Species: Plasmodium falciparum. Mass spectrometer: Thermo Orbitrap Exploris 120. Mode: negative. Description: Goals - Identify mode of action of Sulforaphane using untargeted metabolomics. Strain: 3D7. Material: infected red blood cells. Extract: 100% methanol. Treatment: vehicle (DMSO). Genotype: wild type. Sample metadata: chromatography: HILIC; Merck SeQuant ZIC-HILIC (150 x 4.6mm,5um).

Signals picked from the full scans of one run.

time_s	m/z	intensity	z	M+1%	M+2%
422	531.255	6.9e4	-	-	-
422	344.183	6.2e4	-	-	-
423	341.146	2.9e5	-	-	-
423	167.058	9.0e4	-	-	-
424	878.507	1.8e5	1	54	-
424	654.346	6.8e4	-	-	-
425	300.135	2.0e5	1	22	-
425	201.006	8.9e4	-	-	-
426	499.252	1.6e5	-	-	-
426	592.347	1.6e5	-	-	-
426	716.303	8.2e4	1	31	-
426	286.079	8.2e4	-	-	-
427	195.033	5.1e5	-	-	-
428	359.125	3.3e5	1	22	-
428	213.124	2.0e5	-	-	-
428	168.050	8.7e4	-	-	-
428	673.367	8.5e4	-	-	-
429	130.051	1.1e5	-	-	-
429	372.189	7.7e4	-	-	-
429	725.327	6.3e4	2	86	-
430	382.173	6.3e4	-	-	-
431	412.220	3.5e5	1	26	-
431	206.047	6.8e4	-	-	-
432	473.311	6.6e4	-	-	-
433	570.268	1.3e5	-	-	-
434	462.246	8.3e4	-	-	-
434	637.418	6.3e4	-	-	-
435	185.082	3.6e5	1	11	-
435	649.411	9.3e4	-	-	-
437	377.142	1.2e5	-	-	-
437	664.430	7.3e4	-	-	-
437	308.057	6.7e4	-	-	-
438	547.317	2.9e5	-	-	-
438	650.319	7.1e4	-	-	-
440	212.835	8.1e4	-	-	-
440	93.020	7.3e4	-	-	-
441	96.970	1.8e5	-	-	-
441	375.188	6.7e4	-	-	-
441	398.204	6.5e4	-	-	-
444	185.106	1.3e5	-	-	-
444	134.047	6.7e4	-	-	-
444	296.136	6.4e4	-	-	-
445	253.131	1.3e5	-	-	-
445	164.002	6.2e4	-	-	-
445	616.338	7.4e4	-	-	-
445	93.021	7.1e4	-	-	-
445	790.484	6.5e4	-	-	-
445	689.464	6.4e4	-	-	-
446	76.715	1.6e5	-	-	-
446	421.220	7.8e4	-	-	-
447	426.135	7.7e4	-	-	-
447	659.268	6.8e4	-	-	-
449	579.282	2.5e5	-	-	-
449	789.481	1.6e5	-	-	-
449	173.093	1.3e5	-	-	-
449	534.235	1.0e5	-	-	-
449	139.007	8.3e4	-	-	-
450	341.183	3.2e5	-	-	-
450	110.976	1.4e5	-	-	-
450	491.229	1.1e5	-	-	-
450	147.066	7.2e4	-	-	-
451	548.321	7.3e4	-	-	-
452	237.084	1.9e5	-	-	-
452	275.047	8.3e4	-	-	-
453	692.436	1.3e5	-	-	-
453	580.285	9.2e4	-	-	-
454	259.073	4.7e5	1	12	-
454	267.066	2.8e5	-	-	-
454	547.733	1.6e5	2	47	-
454	170.997	1.3e5	-	-	-
454	411.057	1.1e5	-	-	-
455	160.061	6.7e4	-	-	-
456	107.934	1.2e5	-	-	-
456	270.216	7.2e4	-	-	-
456	996.670	6.5e4	-	-	-
457	529.299	9.5e4	-	-	-
457	377.135	8.9e4	-	-	-
458	461.182	7.6e4	-	-	-
458	203.104	6.7e4	-	-	-
459	744.555	1.2e5	-	-	-
459	708.260	7.8e4	-	-	-
459	199.134	6.7e4	-	-	-
460	482.229	1.5e5	-	-	-
460	689.465	9.3e4	-	-	-
461	217.083	1.9e5	-	-	-
461	456.185	7.3e4	-	-	-
461	638.353	7.0e4	-	-	-
462	423.093	1.2e5	-	-	-
462	244.130	8.3e4	-	-	-
464	455.182	3.5e5	-	-	-
464	449.183	2.8e5	-	-	-
464	450.175	1.4e5	-	-	-
464	499.168	1.1e5	-	-	-
464	655.278	9.2e4	1	41	-
465	624.337	2.3e5	-	-	-
465	464.263	1.1e5	-	-	-
466	72.588	1.3e5	-	-	-
466	74.991	1.7e5	-	-	-
466	251.071	1.6e5	-	-	-
466	891.381	6.6e4	-	-	-
467	481.161	4.9e5	1	22	-
467	335.068	3.6e5	-	-	-
467	513.146	1.6e5	-	-	-
467	515.283	1.3e5	-	-	-
468	237.083	4.2e5	-	-	-
468	76.715	2.9e5	-	-	-
468	924.377	1.9e5	-	-	-
468	101.734	1.2e5	-	-	-
468	524.177	7.6e4	-	-	-
468	237.106	7.2e4	-	-	-
469	531.275	2.0e5	1	30	-
469	686.278	1.7e5	-	-	-
470	165.075	1.6e5	-	-	-
472	207.906	7.7e4	-	-	-
474	637.349	1.6e5	-	-	-
474	317.125	1.2e5	-	-	-
474	111.000	1.1e5	-	-	-
474	270.252	6.6e4	-	-	-
475	689.467	1.1e5	-	-	-
475	254.067	1.1e5	-	-	-
475	205.909	1.1e5	-	-	-
475	283.228	6.3e4	-	-	-
476	677.338	7.6e4	-	-	-
477	762.463	1.2e5	-	-	-
477	237.115	6.3e4	-	-	-
477	544.175	1.0e5	-	-	-
478	469.196	9.7e4	-	-	-
478	555.224	9.4e4	-	-	-
478	93.020	6.6e4	-	-	-
479	925.380	9.8e4	-	-	-
479	395.112	6.2e4	-	-	-
480	247.093	4.0e5	1	14	-
480	438.236	3.7e5	1	28	-
480	373.130	3.6e5	1	17	-
480	735.272	2.9e5	-	-	-
480	538.291	2.7e5	1	17	-
480	676.335	2.0e5	-	-	-
481	761.459	2.9e5	-	-	-
481	84.951	2.7e5	-	-	-
481	186.045	2.3e5	-	-	-
481	91.029	1.5e5	-	-	-
481	763.457	1.0e5	-	-	-
481	528.235	9.4e4	-	-	-
482	331.055	6.2e4	-	-	-
483	237.074	2.1e5	-	-	-
483	736.275	1.0e5	-	-	-
483	89.029	8.1e4	-	-	-
484	221.012	8.7e4	-	-	-
485	321.053	1.1e5	-	-	-
485	745.559	7.2e4	-	-	-
485	468.213	6.8e4	-	-	-
486	103.999	2.0e5	-	-	-
486	91.030	1.0e5	-	-	-
486	239.098	2.0e5	-	-	-
488	238.091	6.7e5	-	-	-
489	267.233	8.5e4	-	-	-
489	215.056	7.2e4	-	-	-
490	744.556	1.2e5	-	-	-
490	479.192	9.5e4	-	-	-
490	103.040	9.0e4	-	-	-
490	119.035	7.8e4	-	-	-
490	283.256	6.9e4	-	-	-
490	92.022	6.5e4	-	-	-
491	691.423	4.3e5	-	-	-
491	692.427	3.1e5	-	-	-
491	479.182	9.4e4	-	-	-
491	326.024	8.3e4	-	-	-
491	185.112	6.2e4	-	-	-
492	237.078	5.8e5	-	-	-
493	237.111	3.1e5	-	-	-
493	237.069	3.0e5	-	-	-
493	692.437	2.1e5	-	-	-
493	655.298	1.5e5	-	-	-
493	313.078	7.2e4	-	-	-
493	678.306	6.4e4	-	-	-
494	237.074	3.7e5	-	-	-
495	91.040	3.2e5	-	-	-
495	79.958	1.6e5	-	-	-
495	240.084	8.0e4	-	-	-
496	213.186	9.3e4	-	-	-
496	716.288	8.6e4	-	-	-
496	478.199	8.0e4	-	-	-
496	132.868	7.8e4	-	-	-
496	658.262	7.3e4	-	-	-
496	371.066	7.0e4	-	-	-
496	521.204	6.2e4	-	-	-
497	475.168	2.4e5	-	-	-
497	71.014	1.8e5	-	-	-
497	125.899	1.4e5	-	-	-
497	79.255	6.6e4	-	-	-
497	299.092	6.6e5	1	15	-
497	79.957	3.3e5	-	-	-
497	417.199	2.0e5	-	-	-
497	954.389	1.2e5	-	-	-
497	147.030	6.8e4	-	-	-
497	745.560	6.4e4	-	-	-
498	478.189	5.1e5	-	-	-
498	237.113	2.8e5	-	-	-
498	641.091	1.3e5	1	43	-
498	179.989	1.1e5	-	-	-
